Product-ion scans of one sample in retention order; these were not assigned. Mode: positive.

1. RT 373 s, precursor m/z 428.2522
[70.064, 100]
[263.139, 48]
[298.176, 42]
[297.186, 40]
[360.191, 39]
[199.107, 27]
[197.128, 26]
[72.080, 20]
[397.243, 18]
[171.112, 17]
[169.133, 15]
[428.252, 12]
[345.712, 10]
[369.249, 6]
[181.096, 4]
[116.070, 3]
[209.093, 2]
[236.139, 2]
[153.102, 2]
[227.154, 2]

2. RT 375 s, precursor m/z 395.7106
[70.064, 100]
[136.075, 43]
[229.155, 34]
[217.133, 25]
[120.080, 22]
[86.096, 18]
[155.081, 13]
[245.127, 12]
[116.070, 12]
[261.122, 11]
[233.127, 11]
[330.162, 8]
[395.709, 6]
[286.176, 3]
[372.704, 2]

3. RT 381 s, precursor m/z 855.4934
[855.495, 100]
[360.192, 95]
[263.139, 45]
[298.177, 43]
[397.245, 41]
[197.129, 17]
[296.198, 13]
[199.108, 11]
[369.250, 10]
[496.313, 10]
[169.134, 9]
[70.065, 7]
[468.319, 4]
[379.236, 4]
[229.155, 4]
[326.207, 3]

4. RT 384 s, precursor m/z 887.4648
[887.461, 100]
[365.218, 54]
[337.223, 51]
[480.281, 26]
[261.123, 15]
[233.128, 12]
[183.149, 12]
[252.134, 11]
[211.144, 11]
[155.081, 9]
[120.080, 8]
[245.128, 7]
[326.208, 7]
[268.165, 7]
[70.064, 6]
[217.133, 5]
[408.191, 5]
[390.180, 4]
[505.243, 3]
[512.286, 3]
[484.292, 3]
[744.404, 3]

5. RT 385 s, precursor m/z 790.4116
[790.409, 100]
[229.155, 76]
[383.228, 47]
[286.175, 34]
[261.123, 23]
[155.081, 20]
[233.128, 19]
[70.064, 17]
[120.080, 15]
[245.128, 10]
[787.448, 7]
[326.205, 7]
[183.149, 7]
[349.169, 5]
[268.165, 5]
[408.190, 3]

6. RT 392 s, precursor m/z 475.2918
[235.120, 100]
[475.292, 93]
[110.071, 24]
[70.065, 15]
[207.126, 5]

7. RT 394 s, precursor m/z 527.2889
[235.118, 100]
[527.285, 80]
[125.023, 34]
[171.091, 20]
[70.064, 19]
[227.154, 19]
[215.139, 13]
[110.070, 13]
[158.083, 9]
[312.169, 8]
[395.227, 8]
[144.080, 7]
[284.123, 6]
[181.096, 6]
[132.101, 5]

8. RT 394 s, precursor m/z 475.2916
[475.289, 100]
[235.118, 92]
[110.071, 20]
[207.124, 5]
[162.102, 4]
[116.070, 3]

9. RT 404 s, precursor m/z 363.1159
[346.089, 100]
[281.084, 36]
[314.063, 25]
[70.064, 5]

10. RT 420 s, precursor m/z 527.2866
[235.119, 100]
[527.286, 72]
[125.023, 31]
[227.118, 17]
[110.071, 15]
[146.060, 15]
[283.108, 11]
[162.102, 5]

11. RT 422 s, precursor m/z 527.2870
[235.120, 100]
[527.287, 52]
[125.024, 30]
[146.061, 11]
[227.119, 8]
[127.040, 5]
[207.125, 5]
[70.065, 4]
[162.103, 4]

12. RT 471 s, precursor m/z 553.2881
[553.285, 100]
[353.109, 64]
[219.050, 19]
[167.144, 18]
[325.114, 11]
[70.065, 8]
[116.070, 5]

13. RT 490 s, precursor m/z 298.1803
[298.180, 100]
[296.223, 34]
[210.092, 28]
[198.091, 19]
[224.107, 15]
[184.075, 14]
[173.083, 13]
[93.069, 5]

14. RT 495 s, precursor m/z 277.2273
[262.217, 100]
[149.083, 50]
[167.095, 12]
[165.103, 8]

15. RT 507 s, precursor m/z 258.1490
[258.149, 100]
[184.075, 12]
[159.068, 11]
[162.056, 6]
[130.065, 4]

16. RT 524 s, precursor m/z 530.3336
[195.113, 100]
[530.332, 95]
[167.119, 12]
[320.171, 9]
[70.064, 6]
[235.120, 4]

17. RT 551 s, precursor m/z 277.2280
[277.228, 100]
[94.065, 12]
[192.127, 11]
[161.109, 7]
[120.081, 6]
[259.218, 5]

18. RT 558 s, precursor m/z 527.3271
[256.170, 100]
[272.165, 60]
[257.173, 16]

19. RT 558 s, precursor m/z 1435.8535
[718.430, 100]
[423.253, 54]
[686.404, 30]
[1435.851, 27]
[405.242, 25]
[642.414, 21]
[379.263, 14]
[387.232, 11]
[377.247, 8]
[246.149, 8]
[283.169, 8]
[272.165, 7]
[290.175, 7]
[361.252, 7]
[624.405, 7]
[295.169, 5]
[668.395, 5]
[396.289, 5]
[285.185, 4]
[95.085, 4]
[440.280, 4]
[265.159, 3]

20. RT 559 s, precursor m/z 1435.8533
[718.430, 100]
[423.253, 59]
[405.242, 28]
[1435.852, 27]
[686.404, 27]
[642.415, 20]
[379.263, 15]
[387.232, 12]
[283.169, 9]
[361.252, 8]
[377.247, 8]
[272.165, 8]
[246.149, 8]
[290.175, 7]
[624.405, 7]
[295.169, 6]
[396.290, 5]
[95.085, 5]
[668.394, 5]
[265.160, 4]
[440.279, 4]
[285.184, 4]

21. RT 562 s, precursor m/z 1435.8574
[718.429, 100]
[423.253, 55]
[1435.852, 32]
[405.242, 27]
[686.404, 26]
[642.414, 21]
[379.263, 17]
[387.232, 12]
[246.149, 11]
[283.169, 10]
[272.165, 10]
[290.175, 9]
[377.247, 9]
[361.252, 8]
[624.404, 8]
[95.085, 6]
[295.169, 6]
[265.159, 5]
[396.289, 5]
[668.392, 5]
[285.186, 5]
[229.123, 4]

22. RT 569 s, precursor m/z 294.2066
[294.206, 100]
[275.070, 29]
[247.076, 14]
[261.091, 13]
[278.092, 12]
[215.086, 11]
[191.086, 8]
[208.169, 6]
[122.060, 6]
[112.075, 5]
[167.142, 4]
[95.085, 3]

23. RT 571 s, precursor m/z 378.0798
[272.053, 100]
[378.079, 94]
[376.259, 38]
[317.050, 34]
[300.047, 22]
[360.069, 21]
[209.130, 6]
[288.048, 4]

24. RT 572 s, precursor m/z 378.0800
[272.053, 100]
[378.079, 76]
[376.258, 40]
[317.050, 30]
[300.048, 26]
[360.068, 19]
[209.129, 8]
[302.186, 7]
[292.202, 6]
[275.173, 4]

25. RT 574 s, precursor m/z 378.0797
[378.079, 100]
[272.053, 93]
[317.051, 38]
[376.259, 35]
[360.068, 25]
[300.048, 23]
[340.685, 7]
[209.129, 6]
[288.048, 4]

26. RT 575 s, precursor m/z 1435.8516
[718.429, 100]
[642.414, 36]
[379.263, 27]
[423.253, 20]
[1435.851, 15]
[95.085, 13]
[686.403, 13]
[272.165, 13]
[361.253, 12]
[246.149, 12]
[290.174, 12]
[405.242, 11]
[283.169, 10]
[396.290, 10]
[285.184, 8]
[229.123, 6]
[624.404, 6]
[387.231, 6]
[265.159, 6]
[297.185, 5]
[343.243, 4]
[377.248, 3]

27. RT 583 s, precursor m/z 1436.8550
[718.430, 100]
[423.253, 38]
[405.242, 23]
[272.164, 18]
[290.175, 17]
[356.221, 17]
[95.085, 13]
[686.405, 13]
[379.263, 13]
[387.231, 11]
[642.414, 10]
[246.149, 9]
[283.169, 8]
[265.159, 7]
[329.175, 7]
[311.164, 7]
[361.252, 6]
[293.153, 5]
[377.248, 5]
[229.122, 4]
[455.280, 4]
[440.279, 4]

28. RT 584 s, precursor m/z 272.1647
[272.164, 100]
[198.091, 14]
[173.083, 14]
[144.081, 9]
[224.238, 8]
[184.075, 7]
[254.212, 5]

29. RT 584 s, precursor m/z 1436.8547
[718.430, 100]
[423.253, 40]
[405.243, 22]
[272.165, 20]
[290.175, 18]
[356.223, 16]
[686.405, 15]
[379.263, 15]
[95.085, 12]
[387.232, 11]
[246.150, 10]
[642.416, 10]
[283.170, 9]
[265.160, 8]
[329.175, 7]
[311.165, 6]
[377.247, 6]
[361.253, 6]
[293.154, 6]
[455.279, 5]
[229.122, 4]
[440.280, 4]

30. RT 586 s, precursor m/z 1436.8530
[718.430, 100]
[423.254, 37]
[405.242, 21]
[272.165, 21]
[290.176, 18]
[379.264, 16]
[686.405, 16]
[95.085, 15]
[356.222, 14]
[387.233, 13]
[246.150, 12]
[642.415, 12]
[265.160, 9]
[283.170, 8]
[361.252, 7]
[229.123, 5]
[440.279, 5]
[311.165, 5]
[329.176, 5]
[147.081, 5]
[377.248, 5]
[297.185, 4]

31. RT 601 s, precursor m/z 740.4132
[740.411, 100]
[664.397, 48]
[332.130, 10]
[738.395, 8]
[115.087, 5]

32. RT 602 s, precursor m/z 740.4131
[740.413, 100]
[664.397, 52]
[332.128, 22]
[115.087, 4]

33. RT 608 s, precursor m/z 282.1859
[282.186, 100]
[184.076, 47]
[173.084, 43]
[198.093, 41]
[159.068, 30]
[212.108, 14]
[130.066, 11]
[137.060, 8]
[175.064, 8]

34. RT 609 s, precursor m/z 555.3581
[270.186, 100]
[286.180, 52]
[271.189, 17]

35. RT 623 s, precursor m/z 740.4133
[740.415, 100]
[448.247, 94]
[664.399, 60]
[406.238, 8]
[312.195, 6]
[206.117, 4]
[123.066, 3]

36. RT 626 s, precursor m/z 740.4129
[740.413, 100]
[448.248, 88]
[664.398, 69]
[312.195, 6]
[206.116, 3]
[123.066, 3]

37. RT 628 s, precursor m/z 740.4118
[740.414, 100]
[448.248, 76]
[664.398, 70]
[312.194, 6]
[406.236, 5]
[176.106, 4]

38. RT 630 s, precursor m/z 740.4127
[740.413, 100]
[448.247, 83]
[664.398, 46]
[206.116, 6]
[312.193, 6]
[430.238, 5]

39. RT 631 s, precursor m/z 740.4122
[740.412, 100]
[448.246, 87]
[664.397, 44]
[314.173, 6]
[312.195, 6]
[206.115, 5]
[123.066, 4]

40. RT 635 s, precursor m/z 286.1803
[286.180, 100]
[159.068, 20]
[184.076, 11]
[198.091, 8]
[172.076, 7]
[175.062, 6]
[130.067, 3]
[186.091, 3]
[144.044, 3]
[212.107, 3]
[202.085, 2]

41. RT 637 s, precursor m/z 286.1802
[286.180, 100]
[159.068, 23]
[184.076, 10]
[198.091, 8]
[172.075, 7]
[175.062, 4]
[144.045, 4]
[284.126, 4]
[186.091, 2]
[130.065, 2]

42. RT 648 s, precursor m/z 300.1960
[300.195, 100]
[212.107, 19]
[184.076, 18]
[150.091, 18]
[93.069, 13]
[198.092, 10]
[132.080, 9]
[173.083, 8]
[252.269, 7]
[298.274, 6]
[189.078, 3]
[79.053, 3]

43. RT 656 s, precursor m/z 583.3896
[284.201, 100]
[300.196, 57]
[285.204, 18]
[301.199, 11]

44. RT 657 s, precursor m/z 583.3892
[284.201, 100]
[300.196, 64]
[285.204, 21]
[301.199, 12]

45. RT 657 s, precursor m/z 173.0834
[144.081, 100]
[173.083, 96]
[130.065, 21]
[118.065, 8]
[77.038, 5]

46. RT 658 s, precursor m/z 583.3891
[284.201, 100]
[300.196, 68]
[285.204, 22]
[301.199, 13]

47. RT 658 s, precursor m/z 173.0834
[173.084, 100]
[144.081, 95]
[130.065, 19]
[118.065, 8]
[103.054, 5]

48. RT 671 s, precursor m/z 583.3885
[284.201, 100]
[300.196, 56]
[285.204, 17]

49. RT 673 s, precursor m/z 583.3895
[284.201, 100]
[300.196, 56]
[285.205, 18]

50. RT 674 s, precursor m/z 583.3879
[284.201, 100]
[300.196, 56]
[285.205, 19]

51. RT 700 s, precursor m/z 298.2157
[298.218, 100]
[159.068, 38]
[172.076, 27]
[198.092, 19]
[184.077, 15]
[186.092, 11]
[144.081, 9]
[212.107, 9]
[130.065, 5]
[200.108, 4]
[226.124, 3]

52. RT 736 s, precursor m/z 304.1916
[167.034, 100]
[185.045, 50]
[120.045, 12]
[279.196, 12]
[251.165, 11]
[141.056, 7]
[83.085, 5]
[111.008, 4]
[125.060, 4]
[209.082, 4]
[95.085, 3]

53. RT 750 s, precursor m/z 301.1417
[173.084, 100]
[189.079, 53]
[186.091, 32]
[144.081, 25]
[216.101, 14]
[202.086, 12]

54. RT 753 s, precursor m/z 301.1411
[301.142, 100]
[173.083, 5]
[189.079, 2]
[176.071, 2]
[144.081, 1]

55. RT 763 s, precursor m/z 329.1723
[329.174, 100]
[198.092, 10]
[173.084, 8]
[144.080, 4]
[184.077, 3]

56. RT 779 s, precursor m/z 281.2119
[149.023, 100]
[173.084, 77]
[281.212, 28]
[221.190, 27]
[109.101, 8]

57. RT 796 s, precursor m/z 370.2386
[188.070, 100]
[370.236, 32]
[162.055, 23]
[111.080, 4]

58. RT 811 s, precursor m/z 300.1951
[300.196, 100]
[173.084, 26]
[198.092, 14]
[184.076, 10]
[118.065, 5]

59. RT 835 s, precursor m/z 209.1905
[209.191, 100]
[111.081, 25]
[93.070, 8]
[70.064, 5]
[98.060, 4]

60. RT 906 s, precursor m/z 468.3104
[300.197, 100]
[468.313, 45]
[173.084, 12]
[186.092, 7]
[200.072, 5]
[228.102, 4]
[176.073, 3]
[212.107, 2]

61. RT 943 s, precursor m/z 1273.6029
[637.304, 100]
[1273.598, 56]
[581.241, 40]
[525.179, 2]

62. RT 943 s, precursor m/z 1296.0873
[659.285, 100]
[660.288, 35]
[977.933, 16]
[637.303, 7]
[1293.597, 4]

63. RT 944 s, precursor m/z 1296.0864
[659.285, 100]
[660.289, 34]
[977.935, 16]
[637.304, 7]
[1293.592, 5]

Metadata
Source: Burkholderia thailandensis
Instrument: impact II
Preparation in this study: Extracts of adherent cells and conditioned media analysed by LC-MS/MS on a Bruker impact II qTOF.
Strain: E264
Material: bacterial culture extract
Project: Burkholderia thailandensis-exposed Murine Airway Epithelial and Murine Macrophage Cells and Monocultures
